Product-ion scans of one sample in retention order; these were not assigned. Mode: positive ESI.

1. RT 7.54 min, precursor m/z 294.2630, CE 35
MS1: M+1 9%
strong (>30%): 249.0494
weak (<5%): 114.9684 173.0736 234.9489 252.9264 276.0669

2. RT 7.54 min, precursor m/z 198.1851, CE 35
strong (>30%): 68.8940 80.9224 82.8927 92.9626 95.0067 97.0276 106.9933 111.0931 121.0221
medium (5-30%): 66.9201 70.9697 72.0451 79.0135 85.8885 100.0152 109.0371 114.0979 123.1364 125.0013 128.0908 135.1232 139.0446 142.0789 156.1788 156.9655 163.1263 180.0708 181.1387
weak (<5%): 77.0899 84.1082 84.9632 97.9118 99.0087 152.1450 153.8959 170.0286

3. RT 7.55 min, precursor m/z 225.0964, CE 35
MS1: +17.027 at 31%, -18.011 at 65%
strong (>30%): 183.9770 206.9371
medium (5-30%): 104.9454 147.0178 164.9972 169.0843 179.0854 182.9045 189.1555 197.0690 208.0999 209.0974
weak (<5%): 81.0057 96.9607 99.8554 108.9470 111.9163 112.9670 122.9789 135.0481 153.0130 155.0506 161.0368 163.1330 166.2026 167.0777 176.8532 181.1495 201.9187 205.2009 211.0949 213.2094

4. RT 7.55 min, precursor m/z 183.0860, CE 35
strong (>30%): 141.8895
medium (5-30%): 147.0618 165.0393
weak (<5%): 104.9016 122.9808 129.0626

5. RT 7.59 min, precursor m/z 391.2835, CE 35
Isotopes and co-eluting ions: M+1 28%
strong (>30%): 148.9484 150.0500 280.0831
medium (5-30%): 167.0356 167.9271 260.2176 278.9401 350.7943 374.0422
weak (<5%): 121.0149 122.0704 262.2083 302.0160 316.8492 333.2061 347.3488 351.9656 356.9710 375.1031 376.2474 377.9784

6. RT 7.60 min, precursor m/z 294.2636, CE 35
strong (>30%): 248.9885
weak (<5%): 172.9558 252.2345 252.9741 276.0112

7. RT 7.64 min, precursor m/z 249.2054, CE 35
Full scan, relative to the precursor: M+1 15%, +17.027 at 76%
strong (>30%): 114.8625 172.9451
medium (5-30%): 116.9621 175.0203 230.9560
weak (<5%): 133.0309 188.9997 191.1715 193.1759 203.1916 208.0270 208.9270 221.1292

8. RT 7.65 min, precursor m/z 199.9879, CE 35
strong (>30%): 158.8552
weak (<5%): 81.0111 83.0092 97.9500 108.1081 111.1488 176.8527 182.0446 183.0375

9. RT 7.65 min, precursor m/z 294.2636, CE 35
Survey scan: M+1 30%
strong (>30%): 249.0052
weak (<5%): 172.9424 249.9362 252.9954 253.9619 275.9424 277.1564

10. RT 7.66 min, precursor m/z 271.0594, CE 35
strong (>30%): 203.0612 253.1533
medium (5-30%): 153.0855 158.2002 177.0377 184.8492 212.0535 225.1135 229.2709 230.0546 252.3117
weak (<5%): 88.0489 90.9693 94.8653 97.0670 119.0462 121.1013 128.9356 138.1632 146.9461 149.0545 153.9035 163.0315 169.0084 173.1198 183.0323 187.1864 192.9773 198.9830 204.0016 215.1135 223.1658 227.2668 234.7775 241.1201 243.2395

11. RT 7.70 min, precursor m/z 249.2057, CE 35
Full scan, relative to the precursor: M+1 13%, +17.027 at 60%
strong (>30%): 114.9543 172.9066
medium (5-30%): 116.9451 174.9611 231.0696
weak (<5%): 101.0631 132.9524 158.9328 187.1145 193.0498 203.0936 221.0613

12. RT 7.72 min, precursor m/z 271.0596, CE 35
strong (>30%): 202.9899 253.1042
medium (5-30%): 147.1369 152.9761 177.0699 212.0693 214.9965 225.1738 229.1723 230.0892 234.8686 243.0186 252.1264
weak (<5%): 121.0115 142.0072 145.1721 149.0441 154.0311 157.8544 162.9883 163.9628 164.9942 171.2036 173.0585 182.9677 184.9962 187.2144 189.1667 197.2263 200.8869 210.0188 217.1258 227.1463 228.0354 251.0691 254.1515

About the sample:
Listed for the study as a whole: Petroselinum crispum, blank sample
Acquired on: LTQ-FT (Thermo Fisher Scientific)
Sample: cultivar: Paramount; tissue: shoot; organism: Petroselinum crispum; treatment: greenhouse grown
Study: LC-MS analysis of parsley
